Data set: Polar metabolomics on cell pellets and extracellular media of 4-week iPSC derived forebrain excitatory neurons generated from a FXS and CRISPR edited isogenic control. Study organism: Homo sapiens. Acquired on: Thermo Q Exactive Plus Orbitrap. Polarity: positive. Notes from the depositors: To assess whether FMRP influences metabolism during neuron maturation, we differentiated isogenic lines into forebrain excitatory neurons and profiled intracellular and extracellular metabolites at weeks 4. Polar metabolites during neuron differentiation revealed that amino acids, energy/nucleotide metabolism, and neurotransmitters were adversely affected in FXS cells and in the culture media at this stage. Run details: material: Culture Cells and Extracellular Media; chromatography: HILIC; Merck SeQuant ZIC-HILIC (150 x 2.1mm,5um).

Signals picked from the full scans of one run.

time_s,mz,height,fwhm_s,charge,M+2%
108,97.992,2.9e4,10,-,-
108,306.072,2.8e4,9,-,-
108,336.311,2.1e4,9,-,-
109,111.075,2.5e4,12,-,-
111,115.123,6.2e4,44,-,-
111,95.024,3.2e4,15,-,-
111,376.306,3.1e4,35,-,-
113,74.098,4.5e4,10,-,-
115,86.248,1.1e5,9,-,-
116,355.070,5.1e5,10,1,18
116,686.180,5.1e5,9,1,50
116,760.199,4.3e5,9,1,54
116,612.163,3.9e5,7,1,39
116,998.289,3.0e5,9,1,-
116,248.059,2.9e5,9,-,-
116,114.074,2.3e5,12,-,-
116,835.219,2.3e5,10,-,-
116,308.026,1.6e5,9,-,-
116,520.140,1.4e5,9,-,-
116,78.023,1.3e5,9,-,-
116,149.045,1.1e5,9,-,-
116,225.060,9.7e4,10,-,-
116,264.090,8.5e4,6,-,-
116,94.472,8.5e4,9,-,-
116,225.043,6.7e4,7,-,-
116,299.079,6.1e4,6,-,-
116,86.359,6.1e4,6,-,-
116,94.583,5.5e4,6,-,-
116,268.978,5.2e4,6,-,-
116,102.696,5.2e4,6,-,-
116,236.073,4.1e4,105,-,-
116,241.074,4.0e4,6,-,-
118,297.082,5.6e5,9,-,-
118,480.157,3.3e5,9,1,-
118,322.078,3.2e5,10,-,-
118,190.071,2.9e5,10,-,-
118,519.139,2.4e5,10,-,-
118,834.216,2.4e5,9,-,-
118,836.219,2.1e5,9,1,22
118,449.149,1.9e5,9,-,-
118,474.233,1.6e5,6,-,-
118,299.062,1.6e5,10,-,-
118,281.051,1.5e5,9,-,-
118,429.088,1.4e5,10,-,-
118,298.081,1.0e5,9,-,-
118,224.063,9.0e4,7,-,-
118,503.108,8.9e4,6,-,-
118,451.165,8.6e4,6,-,-
118,538.146,8.5e4,7,-,-
118,521.138,8.2e4,9,-,-
118,139.123,7.6e4,12,-,-
118,382.044,7.4e4,7,-,-
118,593.158,6.2e4,9,-,-
118,250.038,6.0e4,6,-,-
118,147.055,3.8e4,22,-,-
119,466.176,3.5e5,9,1,-
119,293.191,2.6e5,7,-,-
119,389.112,2.2e5,7,-,-
119,908.236,1.4e5,9,1,73
121,416.228,4.2e5,9,-,-
121,113.060,3.3e5,9,-,-
121,421.317,2.9e5,9,-,-
121,449.349,2.3e5,6,-,-
121,76.022,7.8e4,7,-,-
122,430.203,3.9e5,4,-,-
122,281.102,3.4e5,10,-,-
122,91.055,2.9e5,11,-,-
122,369.170,2.9e5,7,-,-
122,413.176,2.9e5,7,-,-
124,118.065,4.7e5,9,-,-
124,206.091,4.6e5,14,-,-
125,283.058,2.6e5,14,-,-
126,470.477,4.7e5,8,-,-
126,117.785,2.7e5,13,-,-
126,316.212,2.0e5,14,-,-
126,508.100,1.6e5,23,-,-
128,104.362,5.4e5,10,-,-
128,195.005,3.4e5,13,-,-
128,469.807,3.3e5,8,-,-
128,149.000,2.4e5,11,-,-
128,104.587,1.8e5,8,-,-
129,470.256,5.1e5,10,-,-
129,470.038,4.3e5,14,-,-
129,470.049,3.6e5,13,-,-
129,470.228,3.6e5,11,-,-
129,109.051,2.9e5,11,-,-
129,206.117,1.6e5,13,-,-
129,255.159,1.5e5,14,-,-
131,284.207,4.0e5,11,-,-
131,97.026,4.0e5,14,-,-
131,469.820,3.8e5,11,-,-
131,403.176,3.3e5,13,-,-
131,420.202,2.8e5,10,-,-
132,223.154,3.4e5,10,-,-
132,137.046,3.2e5,14,-,-
132,386.275,2.1e5,7,-,-
133,456.129,2.9e5,10,-,-
133,416.285,2.2e5,7,-,-
135,691.252,4.1e5,18,-,-
135,372.259,3.4e5,7,-,-
135,71.049,3.0e5,6,-,-
135,123.081,2.8e5,23,-,-
135,681.231,2.7e5,21,1,-
135,688.200,1.8e5,16,-,-
135,251.185,1.6e5,21,-,-
135,115.076,1.4e5,13,-,-
135,704.213,1.3e5,10,-,-
135,157.097,1.3e5,151,-,-
136,962.263,5.3e5,20,1,-
136,328.233,2.1e5,9,-,-
136,402.270,1.4e5,10,-,-
136,121.101,1.1e5,11,-,-
136,113.060,1.1e5,11,-,-
136,168.138,1.1e5,26,-,-
136,713.234,9.5e4,10,-,-
136,200.165,9.5e4,12,-,-
136,107.086,8.9e4,10,-,-
136,520.334,8.4e4,7,-,-
136,139.075,6.9e4,13,-,-
138,360.202,5.3e5,10,-,-
138,97.065,1.8e5,23,-,-
138,236.128,1.3e5,9,-,-
138,183.102,8.9e4,19,-,-
138,352.233,7.7e4,9,-,-
138,663.453,5.8e4,20,-,-
138,128.144,4.1e4,9,-,-
139,228.196,3.1e5,24,-,-
139,442.112,2.8e5,9,-,-
139,358.243,2.7e5,7,1,-
139,476.306,1.5e5,9,-,-
139,230.248,1.4e5,9,-,-
139,548.121,1.3e5,9,-,-
139,311.206,1.1e5,7,-,-
139,243.207,6.6e4,7,-,-
139,236.165,4.4e4,17,-,-
141,760.222,4.4e5,29,1,-
141,832.240,4.2e5,64,-,-
141,833.241,3.7e5,33,1,37
141,983.242,2.6e5,9,1,-
141,209.138,2.6e5,7,-,-
141,432.281,2.0e5,9,-,-
141,906.259,2.0e5,88,-,-
141,514.108,2.0e5,10,-,-
141,198.185,1.7e5,9,-,-
141,266.173,1.5e5,7,-,-
141,131.086,1.2e5,153,-,-
141,241.155,1.2e5,32,-,-
141,144.102,1.2e5,12,-,-
141,180.175,1.1e5,9,-,-
141,211.181,1.1e5,24,-,-
141,400.244,9.4e4,17,-,-
141,208.170,8.7e4,10,-,-
141,318.191,8.1e4,14,-,-
141,122.097,7.3e4,30,-,-
141,200.128,7.1e4,23,-,-
141,76.022,6.0e4,19,-,-
141,269.211,4.9e4,139,-,-
141,234.185,4.6e4,17,-,-
141,186.149,4.6e4,48,-,-
142,417.154,4.2e5,7,1,-
142,462.212,4.0e5,7,1,-
142,388.254,3.5e5,9,-,-
142,240.123,3.2e5,14,-,-
142,434.181,3.1e5,7,1,-
142,165.031,3.1e5,9,-,-
142,314.217,2.7e5,9,-,-
142,193.144,2.3e5,10,-,-
142,289.249,2.1e5,7,-,-
142,343.296,2.0e5,9,-,-
142,297.191,1.7e5,9,-,-
142,908.259,1.3e5,88,-,-
142,206.058,1.3e5,7,-,-
142,202.144,1.2e5,7,-,-
142,187.144,1.1e5,16,-,-
142,182.058,1.1e5,9,-,-
142,358.186,8.9e4,9,-,-
142,190.090,8.8e4,7,-,-
142,167.107,7.1e4,14,-,-
142,209.154,6.3e4,17,-,-
142,224.074,5.5e4,6,-,-
142,135.117,4.6e4,30,-,-
143,331.130,3.1e5,9,-,-
143,621.210,1.9e5,7,-,-
143,708.242,1.5e5,6,-,-
143,891.220,1.1e5,6,-,-
143,347.104,1.1e5,6,-,-
143,287.233,1.1e5,12,-,-
143,869.238,1.1e5,7,-,-
143,439.136,9.7e4,7,-,-
143,141.091,4.8e4,12,-,-
145,344.228,3.7e5,9,-,-
145,212.165,2.7e5,7,-,-
145,249.135,1.8e5,10,-,-
145,230.175,1.5e5,7,-,-
145,165.112,1.3e5,7,-,-
145,253.165,8.8e4,12,-,-
145,228.086,8.6e4,19,-,-
145,167.118,4.2e4,44,-,-
146,300.202,4.6e5,7,-,-
146,283.175,3.6e5,7,-,-
